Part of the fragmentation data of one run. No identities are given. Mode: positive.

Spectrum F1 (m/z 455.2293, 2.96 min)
81.071	25
85.029	30
109.066	25
127.040	29
133.103	89
163.041	104
191.146	33
292.162	25
293.141	66
293.172	999
294.175	177
301.056	28
347.147	23
455.227	487

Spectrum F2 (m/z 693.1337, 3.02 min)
367.018	66
385.023	457
386.029	106
389.018	139
401.018	333
402.028	78
403.034	999
404.036	218
419.030	141
421.044	124
441.051	113
459.069	68
469.043	165
487.053	97

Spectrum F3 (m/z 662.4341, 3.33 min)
99.081	23
101.097	28
115.077	79
117.091	999
118.096	85
121.065	93
175.133	457
176.139	58
233.175	186
251.189	25
309.233	58
447.349	105
483.354	145
484.362	24

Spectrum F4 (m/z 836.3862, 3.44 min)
81.070	89
168.085	111
231.047	129
264.144	138
270.106	67
275.204	155
356.189	224
458.210	255
459.218	76
509.276	125
527.279	999
528.280	293
599.315	70
674.346	202

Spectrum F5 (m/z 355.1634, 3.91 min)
84.082	50
90.977	113
102.091	356
160.037	234
166.052	46
174.055	43
175.061	148
188.068	252
202.084	999
203.091	727
204.096	85
220.935	103
288.926	44
355.163	575

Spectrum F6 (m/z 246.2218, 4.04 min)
105.071	8
118.066	7
124.087	220
125.092	7
148.089	6
165.116	6
176.143	156
177.147	22
183.088	7
229.161	5
246.222	999

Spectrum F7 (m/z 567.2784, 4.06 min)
81.070	19
85.029	15
140.070	20
177.130	16
184.075	18
212.204	18
298.241	27
320.672	15
331.105	22
394.394	14
405.228	22
539.287	14
560.361	14
567.278	999

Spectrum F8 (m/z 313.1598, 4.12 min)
84.961	89
105.070	29
107.087	30
158.998	32
192.913	75
209.115	999
210.118	126
220.908	75
232.931	62
236.167	27
248.901	139
250.941	27
266.911	112
292.125	227

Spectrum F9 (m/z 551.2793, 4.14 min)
86.097	40
93.071	19
104.108	15
119.050	25
125.001	21
147.044	177
148.049	15
184.073	508
185.079	30
433.187	22
465.156	75
483.265	22
542.100	15
551.282	999

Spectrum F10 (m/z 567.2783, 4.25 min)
78.951	5
85.030	6
184.060	5
184.076	27
331.107	8
358.854	6
405.223	38
406.233	10
469.212	7
481.917	6
501.401	6
539.290	8
549.282	7
567.278	999

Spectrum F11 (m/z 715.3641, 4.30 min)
81.071	74
107.087	45
133.103	68
145.102	39
154.052	85
166.050	437
178.052	199
194.045	999
195.053	166
212.059	86
273.188	41
275.205	126
289.217	47
575.517	70

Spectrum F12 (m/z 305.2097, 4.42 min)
79.054	401
81.070	999
93.070	463
95.086	441
105.070	463
107.087	521
109.065	772
131.086	452
133.101	404
135.082	394
149.098	486
243.094	470
273.185	403
289.180	618

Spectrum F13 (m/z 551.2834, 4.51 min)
81.071	35
99.073	26
105.071	54
118.110	27
159.845	30
184.076	38
340.946	30
342.222	32
370.062	32
551.283	999

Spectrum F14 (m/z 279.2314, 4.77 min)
81.071	930
83.087	109
93.071	118
95.087	999
107.087	125
109.103	701
121.103	140
123.119	414
135.119	88
137.135	168
147.119	98
173.135	84
243.216	96
261.222	90

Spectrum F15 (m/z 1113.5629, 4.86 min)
119.086	24
184.073	48
437.201	16
537.304	155
538.306	50
699.357	999
700.360	393
701.362	45

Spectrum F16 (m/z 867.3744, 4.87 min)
91.927	18
140.070	12
437.194	122
438.205	49
453.167	999
454.171	287
455.167	91

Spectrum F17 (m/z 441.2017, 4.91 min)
105.071	47
109.102	31
119.087	37
134.982	307
209.118	33
255.080	41
286.242	38
313.209	44
329.209	406
330.212	100
347.220	522
348.224	171
402.253	54
441.202	999

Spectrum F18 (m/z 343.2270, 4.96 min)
81.070	311
93.070	609
95.049	568
95.086	600
97.065	259
105.070	629
107.086	556
119.086	293
133.101	315
135.080	276
145.101	999
151.076	579
163.112	643
221.154	330

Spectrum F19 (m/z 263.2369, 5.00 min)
79.054	265
81.070	865
83.086	220
93.070	443
95.086	999
107.086	374
109.101	663
119.087	233
121.101	517
123.117	335
133.103	310
135.117	261
149.133	239
245.227	496

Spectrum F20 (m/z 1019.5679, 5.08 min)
176.992	16
195.003	282
311.257	40
335.258	14
505.254	90
506.257	25
537.304	999
538.307	330
539.309	43
983.644	10

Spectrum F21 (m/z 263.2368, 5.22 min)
79.055	236
81.070	955
93.070	308
95.086	999
105.070	211
107.086	298
109.101	675
119.086	250
121.101	377
123.117	341
133.101	314
135.117	258
147.117	219
245.226	576

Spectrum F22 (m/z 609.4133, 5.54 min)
81.068	180
83.083	278
83.089	125
95.083	222
97.099	119
107.083	125
109.099	162
149.130	349
167.140	220
169.023	296
241.180	374
313.273	152
497.420	999
498.423	406

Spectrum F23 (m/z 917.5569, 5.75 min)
517.223	708
518.227	329
535.233	388
551.229	420
552.234	803
553.239	299
561.211	225
565.246	214
579.247	298
595.253	248
621.234	422
639.244	999
640.247	467
899.533	219

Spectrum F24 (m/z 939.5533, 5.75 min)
497.182	158
498.185	92
556.071	35
556.196	999
557.199	571
558.195	161
569.204	66
570.206	46
601.229	55
629.225	841
630.227	462
631.225	135
661.251	198
662.255	92

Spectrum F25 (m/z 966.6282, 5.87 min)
89.061	23
117.092	31
203.107	117
219.105	45
219.178	49
259.169	999
260.173	201
372.178	28
390.182	63
404.197	83
405.201	45
623.250	47
624.265	24
902.562	24

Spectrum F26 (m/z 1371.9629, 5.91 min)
383.141	245
384.144	80
439.203	577
440.207	232
495.266	999
496.269	473
497.272	82
551.329	400
552.332	225
607.391	367
608.395	266
663.454	583
664.457	381
665.462	97

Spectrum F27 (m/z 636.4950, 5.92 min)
205.170	135
216.178	66
244.169	81
251.139	86
262.180	183
271.185	65
289.191	481
290.203	67
317.186	502
318.188	102
335.196	999
336.200	229
545.254	159
605.273	94

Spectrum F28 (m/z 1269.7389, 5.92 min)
460.224	18
461.232	29
547.271	176
548.273	68
607.292	999
608.295	402
609.298	43

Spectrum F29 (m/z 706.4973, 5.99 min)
327.077	93
383.141	281
384.147	48
439.203	518
440.207	103
495.266	999
496.270	289
551.328	493
552.331	147
577.531	37
607.392	395
608.396	154
663.454	269
664.456	105

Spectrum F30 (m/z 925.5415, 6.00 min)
109.102	49
497.193	144
498.192	53
525.223	89
555.270	49
556.195	999
557.197	497
558.208	154
560.230	52
599.262	115
629.224	764
630.227	478
631.238	127
647.246	54

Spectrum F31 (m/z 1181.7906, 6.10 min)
485.241	360
557.265	301
593.281	153
616.267	448
617.276	999
618.293	310
787.407	542
788.425	280
803.404	117
804.423	345
805.432	269
903.503	144
904.510	108
1181.801	261

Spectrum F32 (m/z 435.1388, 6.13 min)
229.100	115
243.080	112
269.092	212
270.098	120
271.111	158
285.127	142
297.087	335
298.092	192
299.101	203
313.118	384
314.126	90
375.120	144
403.114	999
404.117	219

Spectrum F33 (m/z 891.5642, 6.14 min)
423.218	575
424.223	221
495.239	158
496.247	146
527.266	116
569.276	221
570.262	261
571.255	674
572.259	234
612.258	758
613.265	999
614.269	315
849.553	124
891.563	169

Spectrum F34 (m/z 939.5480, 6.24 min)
497.182	144
525.216	210
526.216	190
527.206	333
555.188	147
556.195	999
557.198	564
558.197	171
601.230	660
602.232	651
603.231	375
629.225	533
630.227	321
631.223	116

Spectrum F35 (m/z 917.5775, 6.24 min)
503.244	999
504.248	400
552.274	338
565.245	750
579.260	761
580.265	427
581.239	706
599.250	395
607.255	451
639.282	783
640.285	367
859.537	404
885.553	346
917.579	372

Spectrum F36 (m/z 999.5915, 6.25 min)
89.060	71
281.128	235
299.140	89
405.134	143
499.221	113
529.236	200
573.220	78
575.230	68
591.275	104
605.243	366
606.246	110
623.251	999
624.256	658
625.271	79

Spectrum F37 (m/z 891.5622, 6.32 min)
423.217	447
424.223	185
495.238	122
509.229	171
527.265	133
538.218	107
569.263	200
570.245	269
571.255	764
572.259	220
612.259	766
613.265	999
614.269	288
891.560	160

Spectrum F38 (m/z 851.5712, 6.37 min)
253.138	194
376.171	130
389.173	174
390.181	438
391.186	148
404.197	999
405.203	476
523.234	202
541.244	716
542.251	271
557.242	144
572.266	156
573.272	842
574.275	333

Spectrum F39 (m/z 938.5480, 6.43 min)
513.177	128
525.213	296
526.216	144
527.203	60
555.188	181
556.193	260
557.195	78
601.230	999
602.232	534
603.231	157
628.216	61
629.224	217
630.226	72
660.245	63

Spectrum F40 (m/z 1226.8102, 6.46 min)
161.096	17
163.039	11
163.112	20
188.083	24
203.107	157
204.110	21
217.159	26
219.102	24
219.174	88
220.177	13
259.169	999
260.172	166

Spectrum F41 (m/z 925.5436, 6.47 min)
81.071	85
497.183	239
498.191	80
556.195	999
557.198	486
558.196	165
571.258	79
597.241	76
629.225	804
630.227	479
631.225	186
646.247	78
647.253	116
649.238	73

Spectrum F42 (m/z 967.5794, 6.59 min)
281.133	348
497.256	549
498.260	381
541.244	531
542.250	452
583.257	344
584.264	364
611.252	349
671.271	468
688.275	594
689.281	452
949.570	999
950.573	701
967.578	644

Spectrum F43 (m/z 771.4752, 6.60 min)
102.068	39
117.091	35
315.067	27
333.071	999
334.075	183
347.087	117
348.097	24
365.098	464
366.101	91
369.109	27
379.114	120
429.130	121
430.134	29
461.155	41

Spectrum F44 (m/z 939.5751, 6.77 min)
405.137	80
497.181	153
498.184	71
556.196	999
557.198	525
558.196	160
569.202	73
629.225	683
630.228	371
631.226	113
659.362	119
661.255	96
683.361	190
684.362	66

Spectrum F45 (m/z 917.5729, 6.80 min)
503.245	251
547.235	106
551.266	999
552.270	605
553.273	140
565.245	219
579.262	157
607.255	297
639.282	363
640.284	185
641.264	212
885.551	162
886.555	102
917.576	199

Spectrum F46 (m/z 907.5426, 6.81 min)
253.133	53
525.225	148
526.231	50
535.234	33
553.221	999
554.224	408
555.230	54
579.224	60
596.253	41
597.231	47
628.246	44
629.247	202
630.251	94
907.541	85

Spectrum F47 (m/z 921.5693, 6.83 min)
497.258	368
523.244	230
555.269	233
581.253	213
582.261	253
583.254	831
584.268	290
625.267	452
626.263	310
642.271	759
643.275	734
644.279	331
645.248	544
921.573	999

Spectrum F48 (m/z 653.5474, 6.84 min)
107.050	88
150.093	37
163.112	166
165.130	108
168.104	68
190.123	277
192.138	354
218.121	80
236.128	142
264.123	999
265.126	188
282.133	729
283.141	108
447.351	59

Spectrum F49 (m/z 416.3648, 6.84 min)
122.073	33
123.081	23
135.080	15
138.068	15
150.068	227
151.076	999
152.082	123
163.075	13
164.083	44
177.091	36
191.107	266
192.110	46
205.123	16
416.365	742

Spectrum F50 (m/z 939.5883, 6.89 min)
405.137	89
497.182	83
556.196	506
557.197	272
570.221	115
585.248	195
629.228	534
630.230	279
631.229	89
659.363	105
661.263	384
662.266	166
683.361	183
939.598	999

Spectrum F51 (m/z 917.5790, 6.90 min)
547.233	161
551.266	599
552.271	354
563.268	241
577.209	343
589.246	786
590.248	314
591.227	222
592.231	193
607.256	999
608.259	378
639.284	218
885.553	389
886.556	340

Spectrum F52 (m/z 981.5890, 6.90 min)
91.058	359
239.098	348
281.128	999
299.062	559
583.265	380
611.252	704
639.253	378
671.270	443
702.290	686
703.294	498
949.573	402
963.590	391
964.585	519
981.595	759

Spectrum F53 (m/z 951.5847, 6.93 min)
406.188	152
538.220	263
539.226	202
580.229	157
581.237	178
597.234	999
598.239	573
599.244	143
613.266	195
641.261	250
672.280	279
673.284	263
919.559	212
951.587	707

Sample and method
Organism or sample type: Zea mays
Instrument: Q-Exactive
Preparation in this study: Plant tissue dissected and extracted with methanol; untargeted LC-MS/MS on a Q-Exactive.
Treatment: untreated control
Material: corn plant tissue
Extract: methanol
Data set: Corn-Bacillus Interaction V
